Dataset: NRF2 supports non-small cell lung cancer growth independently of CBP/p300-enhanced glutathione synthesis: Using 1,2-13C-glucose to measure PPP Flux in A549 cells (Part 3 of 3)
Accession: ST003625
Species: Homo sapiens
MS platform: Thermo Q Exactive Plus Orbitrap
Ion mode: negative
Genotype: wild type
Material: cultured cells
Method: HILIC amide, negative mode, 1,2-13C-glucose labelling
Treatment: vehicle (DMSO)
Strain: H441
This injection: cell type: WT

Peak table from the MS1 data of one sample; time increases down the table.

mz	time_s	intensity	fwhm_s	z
363.040	272	4.6e5	2	-
542.061	273	4.2e6	2	-
624.065	273	2.7e6	3	-
598.055	273	7.6e5	3	-
294.982	273	4.7e5	5	-
359.999	273	4.5e5	5	-
400.036	273	4.4e5	2	-
678.053	273	3.3e6	3	1
282.036	273	1.5e6	3	-
215.051	273	1.5e6	3	-
113.034	273	1.4e6	3	-
760.057	273	1.3e6	3	-
610.048	273	7.0e5	2	-
139.806	273	4.5e5	2	-
492.065	273	1.1e6	3	-
127.005	273	5.1e5	3	-
418.028	273	2.6e6	2	-
364.039	273	7.4e5	3	-
272.089	273	5.7e5	1	-
64.228	273	3.6e5	2	-
396.046	274	3.2e6	2	1
400.021	274	2.7e6	2	1
623.061	274	2.2e6	2	-
519.076	274	2.2e6	2	-
564.028	274	2.2e6	3	-
500.031	274	2.2e6	3	-
541.060	274	2.1e6	3	-
216.055	274	1.3e6	3	-
543.065	274	1.2e6	2	-
582.035	274	1.1e6	3	-
150.058	274	8.8e5	2	-
222.912	274	5.8e5	8	-
78.958	274	5.7e5	3	-
254.044	274	5.4e5	2	-
680.057	274	5.0e5	3	-
743.053	274	3.8e5	2	-
144.023	274	3.5e5	11	-
102.055	274	5.0e6	2	-
236.015	274	3.9e6	2	1
318.018	274	3.4e6	2	1
359.045	274	2.7e6	2	-
337.063	274	2.0e6	1	-
315.081	274	2.0e6	2	-
441.048	274	1.9e6	2	1
523.051	274	1.8e6	2	-
497.094	274	1.3e6	2	-
646.031	274	1.1e6	3	-
103.058	274	1.1e6	2	-
130.041	274	8.1e5	2	-
443.054	274	7.6e5	1	-
625.067	274	7.3e5	3	-
317.088	274	6.6e5	1	-
339.070	274	6.4e5	1	-
487.069	274	4.0e5	2	-
232.062	274	3.8e5	2	-
744.056	274	3.6e5	3	-
482.025	274	2.4e6	2	-
605.055	274	1.8e6	2	-
687.057	274	9.6e5	2	-
361.051	274	9.4e5	2	-
525.058	274	6.6e5	1	-
607.061	274	6.6e5	1	-
769.061	274	4.5e5	2	-
582.055	274	3.7e5	2	-
195.050	274	3.1e5	2	-
660.047	274	4.3e6	3	1
742.050	274	2.2e6	3	-
304.851	274	8.7e5	7	-
728.035	274	6.6e5	1	-
484.031	274	5.2e5	3	-
566.033	274	3.8e5	2	-
119.034	275	4.0e5	4	-
140.963	275	4.7e6	2	-
141.003	275	1.2e6	7	-
118.968	275	3.4e5	5	-
70.338	275	1.4e6	2	-
99.005	275	8.9e5	18	-
280.979	275	4.2e5	1	-
98.023	275	3.8e5	2	-
361.860	276	9.9e5	2	-
141.028	276	8.8e5	5	-
443.862	276	6.5e5	1	-
362.982	276	4.5e5	4	-
61.338	276	3.9e5	1	-
79.450	276	7.1e5	3	-
127.005	276	4.6e5	2	-
71.013	276	3.4e5	2	-
223.005	276	3.1e5	2	-
716.043	276	3.7e6	4	-
117.018	276	7.4e5	3	-
554.040	276	6.0e5	5	-
386.993	276	4.4e5	4	-
308.031	276	4.3e5	1	-
68.781	276	3.5e5	2	-
70.450	276	3.1e5	2	-
321.080	277	6.0e5	2	-
222.061	277	3.7e6	3	-
87.007	277	3.4e6	3	-
168.989	277	7.6e5	5	-
215.032	277	3.6e5	2	-
797.042	277	3.7e6	4	-
125.023	277	2.2e6	3	-
99.007	277	1.7e6	3	-
783.026	277	1.1e6	3	-
387.273	277	8.5e5	4	-
879.045	277	7.3e5	3	-
359.120	277	6.7e5	3	-
159.029	277	6.5e5	3	-
127.046	277	5.6e5	7	-
113.023	277	5.3e5	2	-
70.338	277	1.6e6	2	-
564.028	277	1.1e6	1	-
305.196	277	1.1e6	5	-
97.028	277	5.0e5	3	-
134.036	277	4.6e5	6	-
129.018	277	3.9e5	3	-
635.041	278	1.8e6	3	-
156.990	278	4.8e5	3	-
141.011	278	5.0e6	4	-
132.029	278	4.3e6	4	-
236.015	278	2.5e6	2	-
318.018	278	2.3e6	2	-
687.008	278	7.3e5	2	-
646.030	278	7.2e5	1	-
79.450	278	7.2e5	1	-
469.358	278	5.2e5	4	-
386.006	278	4.3e5	2	-
117.258	278	3.4e5	2	-
305.009	278	1.6e6	2	-
65.013	278	1.1e6	6	-
223.127	278	6.7e5	5	-
171.027	278	4.4e5	6	-
485.003	278	4.2e5	2	-
118.968	278	4.0e5	3	-
297.280	278	4.0e5	4	-
468.696	278	3.4e5	2	-
304.848	278	7.6e5	3	-
305.201	278	4.1e5	2	-
141.022	279	5.1e6	4	-
632.952	279	3.8e6	1	-
714.955	279	3.1e6	1	-
673.954	279	1.5e6	1	-
796.959	279	9.0e5	1	-
468.945	279	7.6e5	2	-
386.776	279	6.1e5	3	-
222.911	279	5.5e5	5	-
618.936	279	3.9e5	1	-
227.201	279	3.9e5	2	-
236.065	279	3.5e5	2	-
140.961	279	5.1e6	4	-
514.951	279	2.6e6	1	-
550.950	279	2.0e6	1	-
670.908	279	1.9e6	2	-
692.973	279	1.5e6	1	-
591.951	279	1.5e6	1	-
621.961	279	1.4e6	1	-
596.955	279	1.2e6	2	-
651.930	279	1.0e6	1	-
539.958	279	7.7e5	1	-
752.910	279	7.3e5	1	-
432.948	279	3.5e6	2	-
558.894	279	1.9e6	2	-
569.927	279	1.6e6	2	-
610.930	279	1.5e6	2	-
580.959	279	1.4e6	1	-
141.025	279	9.5e5	4	-
574.889	279	9.0e5	2	-
640.897	279	7.8e5	1	-
336.930	279	5.1e5	4	-
588.905	279	5.0e6	2	1
648.843	279	2.0e6	3	-
492.886	279	1.7e6	3	-
599.896	279	1.5e6	2	-
154.061	279	1.3e6	4	-
629.865	279	1.2e6	2	-
547.862	279	1.1e6	2	-
588.864	279	1.0e6	2	-
618.874	279	9.8e5	1	-
487.924	279	9.2e5	3	-
730.846	279	8.3e5	2	-
577.830	279	6.9e5	3	-
790.783	279	6.6e5	2	-
577.872	279	6.6e5	3	-
581.855	279	6.1e5	3	-
648.801	279	5.6e5	2	-
529.863	279	5.4e5	2	-
343.899	279	5.1e5	3	-
95.980	279	4.3e5	6	-
566.839	280	4.7e6	3	-
484.920	280	3.3e6	3	-
342.979	280	2.8e6	4	1
242.965	280	2.7e6	4	-
495.869	280	2.2e6	2	-
454.868	280	2.1e6	3	-
180.976	280	1.7e6	4	-
555.806	280	1.7e6	2	-
544.858	280	1.6e6	2	-
708.780	280	1.2e6	3	-
413.866	280	1.2e6	3	-
686.799	280	1.1e6	3	-
607.841	280	1.0e6	2	-
626.861	280	1.0e6	3	-
547.903	280	7.5e5	2	-
670.866	280	7.3e5	1	-
470.904	280	7.1e5	2	-
328.963	280	5.8e5	3	-
277.033	280	5.0e5	2	-
634.827	280	4.8e5	2	-
607.800	280	4.5e5	2	-
133.032	280	3.4e5	3	-
525.838	280	2.7e6	2	-
402.833	280	1.9e6	3	-
544.816	280	1.5e6	2	-
596.808	280	1.4e6	2	-
388.901	280	1.4e6	3	-
536.871	280	1.3e6	2	-
514.847	280	9.2e5	3	-
466.837	280	8.9e5	2	-
384.822	280	8.3e5	2	-
618.833	280	6.4e5	2	-
344.900	280	5.8e5	3	-
675.723	280	5.6e5	2	-
369.860	280	5.4e5	2	-
431.826	280	5.2e5	2	-
604.879	280	3.7e5	2	-
440.831	280	5.0e6	3	-
462.813	280	4.8e6	2	-
642.751	280	4.8e6	3	-
432.844	280	4.7e6	3	1
302.903	280	4.6e6	3	-
544.774	280	4.1e6	3	-
511.801	280	3.8e6	2	-
328.880	280	3.4e6	3	-
664.734	280	3.2e6	3	-
571.781	280	2.9e6	3	-
391.842	280	2.7e6	2	-
410.883	280	2.2e6	4	-
514.805	280	1.9e6	3	-
626.777	280	1.7e6	3	-
362.841	280	1.6e6	3	-
448.839	280	1.6e6	3	-
522.875	280	1.6e6	3	-
740.728	280	1.2e6	2	-
496.806	280	1.1e6	2	-
470.820	280	1.1e6	3	-
637.810	280	1.0e6	2	-
647.776	280	9.1e5	2	-
615.786	280	7.5e5	2	-
537.808	280	6.2e5	2	-
299.935	280	5.8e5	3	-
414.845	280	5.5e5	2	-
556.785	280	5.1e5	1	-
697.747	280	4.5e5	2	-
360.873	280	4.3e5	3	-
382.856	280	3.4e5	2	-
508.860	280	3.1e5	3	-
220.899	280	4.3e6	4	-
538.808	280	3.3e6	2	-
418.891	280	3.2e6	4	-
560.790	280	3.2e6	2	-
582.772	280	2.6e6	2	-
306.898	280	2.4e6	4	-
631.760	280	2.2e6	2	-
429.840	280	2.1e6	2	-
527.817	280	2.1e6	3	-
426.857	280	2.0e6	3	-
587.796	280	1.6e6	3	-
160.961	280	1.4e6	4	-
604.754	280	1.4e6	2	-
718.746	280	1.4e6	3	-
784.692	280	9.8e5	2	-
404.875	280	9.2e5	3	-
425.836	280	8.7e5	3	-
636.785	280	7.8e5	3	-
322.848	280	7.4e5	3	-
548.799	280	6.9e5	2	-
768.718	280	6.6e5	3	-
615.744	280	6.1e5	2	-
664.816	280	5.8e5	3	-
724.754	280	5.5e5	2	-
338.892	280	5.4e5	3	-
300.936	280	4.6e5	3	-
707.755	280	4.5e5	2	-
438.836	280	4.3e5	2	-
371.846	280	4.1e5	3	-
442.876	280	4.1e5	2	-
64.090	280	3.6e5	1	-
589.801	280	3.6e5	1	-
485.815	280	3.6e5	2	-
246.960	281	5.0e6	4	-
489.819	281	3.7e6	2	-
340.859	281	3.2e6	3	-
503.814	281	3.2e6	3	-
98.973	281	2.9e6	6	-
533.783	281	2.6e6	2	-
473.845	281	2.6e6	3	-
549.799	281	2.5e6	3	-
421.853	281	2.3e6	2	-
467.837	281	2.0e6	3	-
593.763	281	2.0e6	2	-
516.826	281	1.7e6	2	-
574.785	281	1.6e6	2	-
585.776	281	1.3e6	2	-
366.919	281	1.2e6	3	-
762.710	281	1.1e6	2	-
653.742	281	1.1e6	2	-
658.767	281	1.1e6	2	-
418.849	281	1.1e6	2	-
680.748	281	1.0e6	2	-
691.740	281	9.4e5	2	-
686.715	281	8.3e5	2	-
669.758	281	8.2e5	2	-
656.746	281	8.1e5	2	-
567.777	281	8.0e5	1	-
702.731	281	7.1e5	2	-
729.738	281	7.0e5	2	-
713.722	281	6.4e5	2	-
228.949	281	6.3e5	3	-
480.814	281	6.1e5	1	-
458.851	281	6.1e5	2	-
161.956	281	5.3e5	4	-
751.719	281	5.1e5	2	-
485.839	281	4.5e5	2	-
806.674	281	4.0e5	2	-
702.773	281	3.9e5	2	-
410.862	281	3.8e5	3	-
568.798	281	3.5e5	2	-
284.916	281	2.9e6	3	-
140.963	281	2.3e6	2	-
443.835	281	2.2e6	3	-
609.778	281	1.3e6	3	-
288.887	281	1.2e6	3	-
473.803	281	1.1e6	3	-
254.926	281	5.9e5	4	-
536.828	281	5.8e5	2	-
552.824	281	5.0e5	3	-
464.858	281	4.2e5	3	-
648.759	281	3.3e5	1	-
324.885	281	7.5e5	2	-
480.832	281	6.2e5	2	-
141.071	282	2.5e6	4	-
408.925	282	1.6e6	2	-
696.764	282	1.4e6	3	-
492.823	282	1.2e6	2	-
604.795	282	1.1e6	3	-
565.814	282	9.5e5	3	-
563.794	282	9.2e5	3	-
481.832	282	8.9e5	1	-
525.796	282	8.4e5	1	-
460.818	282	8.2e5	3	-
495.828	282	8.1e5	1	-
530.821	282	7.6e5	2	-
383.856	282	5.6e5	1	-
727.717	282	4.3e5	1	-
280.921	282	3.8e6	4	-
266.984	282	3.3e6	2	-
318.877	282	2.7e6	4	-
184.980	282	2.2e6	2	-
326.922	282	2.2e6	2	-
348.987	282	2.0e6	1	-
446.881	282	1.9e6	1	-
582.813	282	1.6e6	3	-
364.878	282	1.4e6	2	-
244.918	282	1.3e6	2	-
506.818	282	1.3e6	2	-
186.938	282	1.3e6	3	-
454.826	282	1.1e6	1	-
371.053	282	1.1e6	2	-
430.990	282	1.0e6	2	-
468.863	282	1.0e6	2	-
424.857	282	9.4e5	2	-
266.905	282	9.0e5	3	-
490.928	282	8.8e5	1	-
262.980	282	8.4e5	4	-
252.968	282	8.2e5	2	-
552.803	282	5.7e5	2	-
614.803	282	4.7e5	3	-
634.764	282	4.4e5	3	-
572.932	282	4.2e5	1	-
312.906	282	4.2e5	1	-
528.800	282	4.2e5	1	-
386.860	282	3.5e5	1	-
265.983	282	3.3e5	1	-
550.866	282	3.2e5	1	-
222.936	282	2.0e6	2	-
207.046	282	1.9e6	2	-
245.002	282	1.9e6	2	-
289.049	282	1.7e6	2	-
304.940	282	1.6e6	2	-
560.831	282	9.4e5	3	-
218.932	282	8.5e5	4	-
314.048	282	7.7e5	3	-
178.980	282	7.7e5	4	-
625.794	282	7.0e5	3	-
674.782	282	6.9e5	3	-
579.809	282	6.1e5	1	-
685.773	282	5.3e5	2	-
386.943	282	4.3e5	2	-
154.927	282	4.2e5	4	-
161.997	282	3.5e5	2	-
